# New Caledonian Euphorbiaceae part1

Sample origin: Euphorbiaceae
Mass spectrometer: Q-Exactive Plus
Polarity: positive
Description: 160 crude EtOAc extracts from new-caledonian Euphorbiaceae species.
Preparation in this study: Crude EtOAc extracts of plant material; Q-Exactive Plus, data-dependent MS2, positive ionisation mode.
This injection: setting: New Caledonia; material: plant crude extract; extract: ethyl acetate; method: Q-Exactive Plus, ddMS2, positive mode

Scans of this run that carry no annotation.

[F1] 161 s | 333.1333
{"mz_values": [63.9617,67.0548,95.0494,105.0701,109.0650,119.0854,121.0648,131.0490,131.0852,133.0647,135.0803,137.0594,143.0856,145.1004,147.0802,149.0596,151.0750,157.1012,159.0800,161.0594,163.0748,169.1010,171.1167,177.0541,181.1011,185.0959,199.1115,227.1062], "intensity_values": [90.6,37.5,97.8,49.8,67.4,44.0,87.0,37.6,38.2,38.0,39.6,79.5,58.0,39.5,44.6,83.6,57.2,49.1,45.0,46.8,41.8,40.1,45.6,40.7,49.3,53.4,100.0,61.7]}

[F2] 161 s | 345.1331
{"mz_values": [69.0340,95.0495,97.0287,97.0650,109.0651,119.0857,121.0649,131.0856,135.0804,137.0597,147.0803,157.0649,157.1010,159.0803,169.1009,171.0804,173.0960,175.0753,185.0958,193.0858,197.0955,203.0701,207.1170,211.1110,213.0909,225.1270,231.1016,253.1222], "intensity_values": [27.8,26.9,57.0,25.0,24.2,20.9,52.9,35.0,18.6,19.6,80.5,25.9,33.0,42.5,22.2,20.7,20.1,100.0,49.9,33.9,19.7,41.7,18.8,19.7,33.9,35.7,22.3,37.1]}

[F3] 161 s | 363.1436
{"mz_values": [57.0341,95.0497,97.0284,97.0649,109.0651,114.0914,121.0650,131.0854,137.0601,147.0803,157.1010,159.0807,163.0750,169.1008,175.0752,185.0968,193.0861,199.1109,203.0699,213.0910,225.1274,235.1118,239.1061,253.1223,271.1321,317.1381,339.0844,363.1414], "intensity_values": [15.6,5.4,8.6,6.1,6.5,6.0,15.0,5.4,6.7,21.6,6.8,17.9,13.6,7.0,22.6,7.4,23.1,5.7,12.3,8.2,13.9,5.3,6.9,8.2,6.3,6.9,18.7,100.0]}

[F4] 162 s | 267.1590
{"mz_values": [69.0705,95.0859,97.0652,105.0703,107.0860,109.0651,119.0858,121.1010,133.1011,135.0806,143.0854,145.1012,147.0804,147.1169,159.1171,161.0962,161.1326,163.1124,171.1169,175.1482,185.1328,189.0911,189.1275,203.1429,205.1221,207.1378,231.1383,249.1490], "intensity_values": [18.1,34.9,22.6,18.9,28.4,20.8,38.9,22.8,25.4,17.4,23.6,49.7,100.0,26.6,18.4,57.6,36.9,18.6,16.8,49.2,17.6,17.2,84.0,53.9,17.4,92.4,20.1,29.2]}

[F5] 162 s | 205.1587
{"mz_values": [55.0550,69.0705,81.0705,83.0861,93.0703,95.0860,97.0653,105.0703,107.0495,107.0859,109.1013,117.0702,119.0857,121.1014,131.0858,133.1013,135.0805,145.1013,146.1049,147.1170,149.0962,159.1170,161.1322,162.1032,163.1121,177.1640,187.1482,205.1588], "intensity_values": [7.8,23.3,8.8,6.9,15.4,22.3,14.5,11.4,12.7,42.0,6.6,6.0,18.9,53.6,13.0,8.6,7.6,100.0,6.1,16.0,15.7,11.7,6.7,10.3,14.6,10.9,39.9,96.0]}

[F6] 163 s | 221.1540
{"mz_values": [69.0707,81.0704,83.0860,85.0654,93.0704,95.0861,105.0704,107.0860,109.0653,109.1016,119.0859,121.1016,123.0806,133.1015,135.1172,147.0806,147.1171,151.0751,159.1172,161.0963,161.1327,162.1374,165.0911,175.0755,175.1484,176.1514,203.1433,221.1539], "intensity_values": [22.2,10.6,8.8,9.5,17.1,22.3,21.5,85.8,11.3,11.4,56.3,37.3,8.0,42.5,15.0,16.8,13.5,9.1,8.5,34.8,60.5,7.8,18.2,13.5,100.0,7.4,24.4,26.6]}

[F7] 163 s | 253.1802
{"mz_values": [81.0703,93.0702,95.0861,97.0652,105.0702,107.0858,109.0651,109.1015,111.0807,119.0858,121.1015,123.0805,133.1012,135.0806,145.1011,157.1012,159.1167,161.0961,175.1118,175.1477,177.1274,189.1637,205.1590,217.1588,225.1275,235.1693,236.1727,253.1787], "intensity_values": [7.8,5.4,6.0,5.2,5.0,8.9,4.3,4.3,9.4,6.7,7.8,5.5,9.2,6.2,5.4,4.9,7.7,8.5,8.2,4.9,67.7,4.2,10.2,12.9,4.7,100.0,6.7,7.1]}

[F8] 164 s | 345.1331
{"mz_values": [69.0341,79.0547,91.0547,95.0497,97.0287,97.0651,105.0702,109.0650,119.0856,121.0647,131.0854,137.0598,143.0854,147.0802,157.1006,159.0806,161.0600,169.1012,171.0804,175.0752,185.0959,193.0859,203.0697,211.1111,213.0908,225.1277,239.1062,253.1214], "intensity_values": [22.4,19.6,20.0,29.6,46.9,22.2,21.4,24.1,19.7,57.7,32.8,20.0,16.8,82.5,28.7,36.4,20.4,25.9,17.6,100.0,45.1,34.6,41.4,20.3,35.5,27.3,19.0,40.6]}

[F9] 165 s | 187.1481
{"mz_values": [55.9350,57.0705,67.0548,69.0704,79.0547,81.0703,83.0861,88.0218,91.0545,93.0702,95.0858,105.0700,105.9350,107.0856,117.0699,119.0855,128.9507,131.0854,135.9455,143.0856,144.0936,145.1010,146.1042,158.1084,159.1166,163.9400,172.1245,187.1479], "intensity_values": [7.8,3.7,2.9,8.5,3.4,8.3,3.7,4.5,5.0,10.3,8.6,14.4,5.5,7.1,8.1,8.5,5.6,37.7,2.9,3.9,4.0,100.0,4.6,3.2,22.9,5.2,4.6,74.5]}

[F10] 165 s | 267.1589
{"mz_values": [69.0703,81.0703,93.0703,95.0858,97.0650,105.0700,107.0858,109.0651,119.0855,121.1014,133.1012,135.0804,143.0854,145.1008,147.0800,147.1166,161.0957,161.1317,163.1116,175.1480,185.1321,189.0910,189.1266,203.1428,207.1375,221.1542,231.1379,249.1474], "intensity_values": [31.0,25.2,20.8,45.0,21.3,31.2,33.0,27.3,47.5,24.0,35.8,24.0,31.8,58.2,62.1,24.8,85.4,37.7,29.9,70.9,34.6,21.0,43.0,100.0,62.0,30.0,54.5,57.8]}

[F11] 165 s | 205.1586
{"mz_values": [69.0703,81.0702,91.0546,93.0702,95.0858,97.0651,105.0700,107.0857,109.1012,119.0854,121.0651,121.1011,131.0853,133.1010,135.0801,135.1167,145.1010,146.1042,147.1166,149.0959,159.0804,159.1164,161.1322,163.1118,177.0908,177.1638,187.1479,205.1585], "intensity_values": [20.2,20.8,11.9,19.2,34.0,12.8,29.2,36.4,11.0,25.4,7.6,49.8,27.2,21.8,7.6,9.4,91.6,10.9,42.9,14.7,19.5,31.5,17.5,13.1,22.6,11.1,48.6,100.0]}

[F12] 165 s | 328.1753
{"mz_values": [79.0546,81.0703,91.0546,93.0701,95.0495,97.0651,107.0493,109.0649,114.0912,121.0648,123.0436,123.0803,125.0596,135.0803,137.0596,139.0752,141.0545,145.1010,155.0700,157.1010,159.1165,169.0856,169.1008,171.1164,173.0961,187.1117,215.1069,217.1216], "intensity_values": [18.8,24.8,17.1,27.0,34.1,17.5,13.2,79.4,19.4,28.3,10.2,46.8,100.0,13.0,48.4,10.7,10.3,20.4,10.3,11.8,24.0,53.5,11.2,17.1,10.6,18.8,16.3,12.4]}

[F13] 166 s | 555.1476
{"mz_values": [114.0915,227.1751,228.1597,341.1361,341.2431,385.1257,386.1285,403.1367,555.1475], "intensity_values": [23.6,2.0,6.7,7.1,2.9,100.0,10.9,2.1,53.1]}

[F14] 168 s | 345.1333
{"mz_values": [69.0340,95.0496,97.0288,97.0651,105.0702,107.0495,109.0651,121.0651,131.0855,137.0598,143.0855,147.0803,157.1009,159.0803,169.1012,173.0959,175.0752,185.0959,193.0861,197.0958,203.0704,207.1173,211.1112,213.0912,225.1268,237.1269,239.1056,253.1223], "intensity_values": [30.2,28.5,47.5,27.0,21.5,21.5,27.7,50.2,37.4,22.2,21.7,97.8,23.0,48.9,31.3,21.5,100.0,50.3,40.6,22.6,59.4,22.3,30.6,47.4,36.3,23.1,23.7,41.9]}

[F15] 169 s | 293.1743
{"mz_values": [81.0704,93.0704,95.0858,105.0703,107.0858,109.0652,119.0854,121.0649,131.0856,133.1010,135.0807,143.0854,145.1009,147.0804,149.0963,157.1010,159.0804,159.1170,171.1165,173.0964,173.1326,187.1477,189.1272,197.1326,215.1432,233.1539,275.1636,293.1716], "intensity_values": [17.4,19.1,15.7,29.2,17.4,13.3,26.7,12.9,72.2,16.7,13.3,37.3,65.8,22.9,36.5,20.0,14.3,19.7,22.0,14.1,37.0,36.8,22.2,19.1,51.9,27.9,19.3,100.0]}

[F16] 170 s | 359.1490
{"mz_values": [121.0284,153.0544,181.0493,221.0960,225.0905,237.0907,238.0978,240.0780,249.0905,253.0859,253.1221,254.0921,255.1009,266.0934,267.1012,281.0809,281.1170,283.0962,284.1034,298.1194,299.1270,300.0992,309.1114,313.1067,313.1434,327.1223,331.1534,341.1378], "intensity_values": [40.9,19.2,29.6,16.5,12.5,14.3,15.6,37.5,12.5,100.0,44.3,17.8,16.1,17.5,12.8,16.2,26.9,33.2,23.8,14.2,36.6,27.8,21.5,95.6,58.1,49.9,16.6,16.7]}

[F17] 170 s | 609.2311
{"mz_values": [114.0916,234.0858,363.1194,364.1289,367.1150,379.1156,381.1314,382.1381,383.1447,394.1383,395.1426,397.1257,398.1309,411.1406,412.1490,413.1526,579.2162,609.2289], "intensity_values": [5.2,6.6,7.8,3.1,4.7,10.0,4.5,23.6,10.0,29.7,4.1,31.2,3.0,8.9,100.0,13.1,2.7,20.8]}

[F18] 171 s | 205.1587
{"mz_values": [69.0704,81.0703,83.0859,91.0544,93.0702,95.0859,97.0651,105.0700,107.0858,109.1012,111.0806,119.0855,121.0650,121.1012,131.0854,133.1010,135.0804,135.1168,145.1011,147.1167,149.0960,159.1166,161.1324,163.1117,163.1479,177.1635,187.1479,205.1586], "intensity_values": [58.6,9.8,6.5,6.7,24.1,23.0,66.4,11.9,52.4,12.6,48.4,15.5,7.1,30.2,17.9,8.8,14.1,13.0,49.7,17.3,30.4,11.3,14.9,16.6,23.2,10.5,35.1,100.0]}

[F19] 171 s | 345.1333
{"mz_values": [95.0495,119.0490,121.0650,137.0596,145.0645,147.0802,157.0647,159.0804,173.0596,175.0753,185.0596,185.0956,187.0749,197.0960,203.0701,207.1171,209.1320,211.1117,213.0913,225.1270,235.1115,237.1273,239.0703,239.1059,253.1222,263.1060,281.1167,327.1234], "intensity_values": [37.5,31.9,33.3,51.9,34.3,50.2,31.3,57.4,100.0,66.1,96.6,50.7,43.2,46.1,44.5,37.0,30.0,48.7,36.1,66.6,61.1,42.8,41.1,52.1,95.3,78.1,80.2,44.1]}

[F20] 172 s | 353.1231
{"mz_values": [119.0857,131.0854,135.0803,145.0648,147.0802,159.0802,161.0599,161.0955,163.0751,167.0699,173.0597,175.0753,177.0909,179.0705,187.0753,189.0911,191.0701,193.0856,203.0702,205.0851,215.0699,221.0806,231.0649,233.0801,235.0965,261.0756,279.0860,293.1018], "intensity_values": [22.9,23.7,22.4,14.3,22.9,56.0,12.8,13.8,31.0,18.5,13.7,100.0,12.2,17.6,50.6,26.1,39.4,25.2,48.8,23.6,19.6,17.9,59.6,18.1,26.9,20.6,39.0,39.6]}

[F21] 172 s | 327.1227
{"mz_values": [69.0340,137.0595,147.0806,157.1013,159.0804,173.0595,175.0751,185.0598,187.0751,197.0960,203.0697,207.1165,209.1320,211.1114,213.0903,225.1272,235.1112,237.1269,239.1065,241.0860,253.1219,263.1064,265.1217,281.1170,291.1010,299.1279,309.1105,327.1222], "intensity_values": [19.3,19.6,20.2,20.8,30.0,44.6,42.7,22.3,31.0,33.7,32.6,31.0,20.2,32.1,19.5,54.5,51.3,33.0,42.4,22.6,83.5,58.4,27.9,74.8,30.0,26.0,31.3,100.0]}

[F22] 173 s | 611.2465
{"mz_values": [65.0479,114.0916,159.0414,189.0519,190.0558,203.0676,204.0754,217.0832,233.0783,234.0860,383.1455,399.1404,413.1563,414.1641,415.1715,611.2452], "intensity_values": [4.8,3.9,4.6,100.0,3.3,43.9,5.9,33.2,4.2,3.8,9.6,15.9,22.1,41.2,5.7,13.7]}

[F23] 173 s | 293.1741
{"mz_values": [55.0549,57.0342,69.0339,83.0860,93.0703,105.0702,107.0857,109.0651,111.0805,119.0858,121.0649,123.0805,131.0854,133.1012,135.0802,145.1010,149.0965,159.0805,159.1166,161.0959,173.0960,173.1323,175.1113,187.1115,187.1484,215.1434,233.1533,293.1712], "intensity_values": [27.6,55.7,10.6,24.4,27.8,18.1,18.4,9.6,14.4,17.6,37.7,100.0,16.9,12.2,19.2,41.7,9.7,28.5,11.0,66.6,84.9,11.7,18.0,11.3,18.5,31.5,23.7,55.4]}

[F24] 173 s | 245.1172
{"mz_values": [105.0701,111.0806,119.0856,129.0701,131.0855,133.1011,143.0855,145.1012,147.0803,147.1167,156.0934,157.1012,159.0804,161.0596,161.0960,161.1324,171.1167,173.0961,173.1326,175.0756,175.1116,189.0910,189.1273,199.1116,203.0703,203.1065,217.1222,245.1170], "intensity_values": [12.6,9.0,22.4,7.8,19.5,16.7,11.3,18.3,21.3,29.5,8.1,27.4,14.0,9.4,26.9,23.5,28.3,14.9,9.5,23.8,100.0,13.5,39.3,22.1,7.4,17.5,82.8,48.1]}

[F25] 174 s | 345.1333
{"mz_values": [64.9090,95.0493,109.0650,121.0647,145.0645,147.0802,157.0647,159.0794,161.0596,173.0598,175.0753,185.0595,185.0961,187.0752,193.0859,197.0955,203.0696,207.1160,211.1112,225.1270,235.1111,237.1269,239.1064,253.1219,263.1066,281.1173,327.1218,345.1316], "intensity_values": [41.0,33.7,35.2,29.9,26.9,50.4,29.0,39.6,30.1,75.1,61.1,76.2,46.3,30.2,30.0,41.4,36.9,37.6,43.3,49.9,65.7,32.5,36.0,100.0,46.2,52.7,38.6,28.5]}

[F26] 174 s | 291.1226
{"mz_values": [81.0704,129.0701,131.0856,137.0595,143.0854,153.0696,157.0645,159.0803,161.0961,170.0723,171.0802,173.0598,175.0749,187.0752,189.0908,198.0675,199.0752,204.0780,213.1270,216.0780,217.0834,219.1021,221.1160,231.1013,232.1051,249.1118,250.1154,291.1222], "intensity_values": [5.4,5.2,7.5,3.5,7.1,3.5,5.6,20.5,9.2,18.5,14.8,3.7,2.9,28.6,14.5,8.8,9.7,11.1,3.3,22.4,5.1,4.3,5.2,67.0,5.0,100.0,7.1,38.4]}

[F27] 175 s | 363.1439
{"mz_values": [57.0342,69.0341,81.0704,95.0496,97.0652,107.0494,109.0648,121.0650,125.0598,131.0853,135.0804,137.0597,145.0647,147.0804,157.1010,159.0803,163.0753,169.1012,175.0753,185.0960,193.0858,203.0699,213.0910,225.1270,231.1016,253.1223,317.1378,363.1418], "intensity_values": [30.2,28.9,27.2,40.1,38.7,28.7,32.1,56.2,32.2,30.3,30.7,47.9,27.3,100.0,35.2,37.7,32.4,35.2,74.0,64.4,95.6,33.0,55.1,38.5,46.3,52.8,29.0,26.3]}

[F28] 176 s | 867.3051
{"mz_values": [63.9858,385.1256,386.1290,445.1467,446.1497], "intensity_values": [3.0,30.9,2.9,100.0,10.9]}

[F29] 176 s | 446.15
{"mz_values": [114.0911,341.1345,385.1255,386.1295,387.1295,446.1510], "intensity_values": [2.9,3.4,100.0,40.6,3.8,56.0]}

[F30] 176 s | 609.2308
{"mz_values": [114.0914,175.0363,363.1213,367.1133,379.1153,381.1296,382.1389,383.1438,394.1381,395.1438,397.1255,411.1398,412.1490,413.1550,425.1566,609.2328], "intensity_values": [4.8,3.6,7.0,4.0,11.3,5.5,23.6,8.8,25.7,3.6,30.7,6.3,100.0,9.6,5.1,13.8]}
